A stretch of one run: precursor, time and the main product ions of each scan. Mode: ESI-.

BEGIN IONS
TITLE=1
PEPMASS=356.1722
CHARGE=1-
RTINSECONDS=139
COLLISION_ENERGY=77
100.6501 100
97.6034 92
75.2163 97
END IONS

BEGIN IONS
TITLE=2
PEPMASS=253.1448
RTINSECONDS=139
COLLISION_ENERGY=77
209.1550 100
148.9361 67
87.0109 72
END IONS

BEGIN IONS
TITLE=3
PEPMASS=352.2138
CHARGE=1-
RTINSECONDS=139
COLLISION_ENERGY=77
269.7074 97
116.3216 91
106.4772 90
97.3970 100
94.8641 86
57.5664 89
END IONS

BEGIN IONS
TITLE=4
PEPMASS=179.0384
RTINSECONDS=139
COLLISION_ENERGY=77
67.2877 100
65.9064 88
52.4387 78
43.4091 83
42.4366 92
42.2389 81
END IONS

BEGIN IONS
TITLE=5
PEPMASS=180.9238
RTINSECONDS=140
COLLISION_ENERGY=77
130.0363 18
124.6611 21
100.2795 21
83.0253 100
47.9481 21
44.6135 20
END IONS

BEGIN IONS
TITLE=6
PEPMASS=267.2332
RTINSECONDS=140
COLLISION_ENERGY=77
267.2347 100
248.6491 24
234.0290 24
206.4394 23
60.7973 23
54.9907 27
END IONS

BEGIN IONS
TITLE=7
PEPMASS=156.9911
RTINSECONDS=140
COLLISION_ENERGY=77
59.0139 100
54.9577 11
53.9577 10
END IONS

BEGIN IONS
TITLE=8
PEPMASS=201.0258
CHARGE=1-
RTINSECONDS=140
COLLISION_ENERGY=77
156.1590 8
143.9103 8
61.0363 8
59.0140 100
END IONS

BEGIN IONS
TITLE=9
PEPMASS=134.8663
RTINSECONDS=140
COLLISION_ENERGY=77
134.8657 100
99.9260 4
56.9033 3
END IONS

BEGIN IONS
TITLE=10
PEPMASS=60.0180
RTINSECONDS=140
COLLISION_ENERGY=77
60.0173 100
END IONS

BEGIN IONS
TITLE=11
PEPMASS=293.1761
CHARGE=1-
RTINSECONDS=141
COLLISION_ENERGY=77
293.1794 6
274.8804 11
236.1059 73
221.1549 100
220.1473 52
192.1157 6
71.0139 4
END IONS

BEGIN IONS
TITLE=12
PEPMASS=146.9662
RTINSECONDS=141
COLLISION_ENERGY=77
61.9885 100
45.9936 5
END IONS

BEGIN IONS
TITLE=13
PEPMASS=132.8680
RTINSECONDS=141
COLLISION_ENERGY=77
132.8681 100
101.4300 2
76.6704 3
68.3300 3
64.8769 3
55.5556 3
END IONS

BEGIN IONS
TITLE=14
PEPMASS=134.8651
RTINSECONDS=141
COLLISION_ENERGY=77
134.8656 100
99.9180 3
78.0177 3
END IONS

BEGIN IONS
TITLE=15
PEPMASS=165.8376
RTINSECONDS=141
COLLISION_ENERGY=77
165.8374 100
118.7398 60
79.9584 58
78.3067 56
53.1320 55
51.5242 54
41.1735 48
END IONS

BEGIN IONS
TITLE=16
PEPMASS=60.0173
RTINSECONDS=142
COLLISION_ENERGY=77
60.0173 100
END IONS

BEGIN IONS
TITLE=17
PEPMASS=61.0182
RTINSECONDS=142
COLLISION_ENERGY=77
61.0182 100
50.0503 1
END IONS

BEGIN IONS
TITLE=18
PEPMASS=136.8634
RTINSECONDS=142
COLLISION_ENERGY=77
136.8633 100
65.9987 8
END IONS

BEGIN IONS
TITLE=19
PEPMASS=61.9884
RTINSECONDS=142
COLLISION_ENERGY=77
61.9885 100
45.9935 6
END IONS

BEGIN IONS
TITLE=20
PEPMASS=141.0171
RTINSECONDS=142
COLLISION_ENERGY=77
59.0139 100
END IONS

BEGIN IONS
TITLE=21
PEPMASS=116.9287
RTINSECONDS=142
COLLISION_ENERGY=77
116.9288 100
99.9260 41
66.1729 7
63.5085 7
48.8869 6
43.6687 6
END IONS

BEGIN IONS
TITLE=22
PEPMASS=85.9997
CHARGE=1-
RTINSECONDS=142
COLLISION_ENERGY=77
85.9996 100
70.3078 45
65.2613 38
62.4716 40
51.8624 46
47.1748 38
40.0068 98
END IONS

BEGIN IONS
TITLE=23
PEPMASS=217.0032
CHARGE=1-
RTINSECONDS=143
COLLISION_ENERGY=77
174.9928 32
60.1270 12
59.0139 100
58.3272 10
END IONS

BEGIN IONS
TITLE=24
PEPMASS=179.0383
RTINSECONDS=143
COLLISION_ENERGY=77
107.5841 93
74.7200 99
73.7048 100
END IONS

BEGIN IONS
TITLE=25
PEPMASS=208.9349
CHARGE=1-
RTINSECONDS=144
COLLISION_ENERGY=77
200.2927 92
97.7702 95
92.7755 99
75.3064 97
69.8583 100
65.2238 100
END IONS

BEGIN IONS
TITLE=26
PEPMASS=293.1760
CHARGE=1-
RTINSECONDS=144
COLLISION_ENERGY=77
293.1787 9
274.8822 7
236.1334 5
236.1056 71
221.1548 100
220.1473 52
193.1596 6
192.1166 10
71.0141 8
END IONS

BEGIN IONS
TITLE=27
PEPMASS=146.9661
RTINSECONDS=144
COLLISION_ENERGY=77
61.9885 100
45.9936 5
END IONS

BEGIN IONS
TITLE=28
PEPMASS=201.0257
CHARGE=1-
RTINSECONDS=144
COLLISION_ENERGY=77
86.8205 7
59.0139 100
48.6154 7
46.9569 7
END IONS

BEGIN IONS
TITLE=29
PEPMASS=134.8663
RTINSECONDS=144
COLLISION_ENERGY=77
134.8947 25
134.8655 100
END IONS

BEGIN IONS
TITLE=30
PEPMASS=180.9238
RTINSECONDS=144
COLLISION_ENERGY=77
92.1241 19
83.0250 100
77.0211 17
66.9445 18
60.9347 19
END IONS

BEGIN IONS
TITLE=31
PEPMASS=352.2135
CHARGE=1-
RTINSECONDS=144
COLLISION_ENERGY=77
322.5125 85
185.3890 74
101.7420 77
72.9706 81
54.6511 100
END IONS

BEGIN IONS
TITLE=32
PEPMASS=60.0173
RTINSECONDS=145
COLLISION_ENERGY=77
60.0173 100
END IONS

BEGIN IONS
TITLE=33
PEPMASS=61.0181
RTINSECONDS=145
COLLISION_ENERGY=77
61.0182 100
END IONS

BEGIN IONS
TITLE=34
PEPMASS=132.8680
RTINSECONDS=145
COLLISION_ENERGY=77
132.8681 100
114.4222 2
98.5323 2
83.5022 3
56.0555 2
54.9697 2
END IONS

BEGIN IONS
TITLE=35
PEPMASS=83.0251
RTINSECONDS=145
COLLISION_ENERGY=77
83.0253 100
41.0146 34
END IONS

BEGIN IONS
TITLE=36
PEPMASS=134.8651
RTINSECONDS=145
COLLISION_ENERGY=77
134.8945 24
134.8656 100
END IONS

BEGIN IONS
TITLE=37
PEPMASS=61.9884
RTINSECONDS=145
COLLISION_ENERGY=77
61.9885 100
45.9935 7
END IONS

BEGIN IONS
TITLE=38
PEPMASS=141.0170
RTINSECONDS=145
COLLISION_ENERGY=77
59.0139 100
END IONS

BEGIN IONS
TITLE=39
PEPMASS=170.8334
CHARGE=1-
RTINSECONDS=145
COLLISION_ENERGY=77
170.8337 100
57.9954 58
50.0565 73
END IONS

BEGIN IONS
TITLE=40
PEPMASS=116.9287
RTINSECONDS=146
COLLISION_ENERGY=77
116.9287 100
99.9261 43
86.4625 6
END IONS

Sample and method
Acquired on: Thermo Orbitrap Exploris 240
Run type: blank
Sample: material: Bacterial cells
Data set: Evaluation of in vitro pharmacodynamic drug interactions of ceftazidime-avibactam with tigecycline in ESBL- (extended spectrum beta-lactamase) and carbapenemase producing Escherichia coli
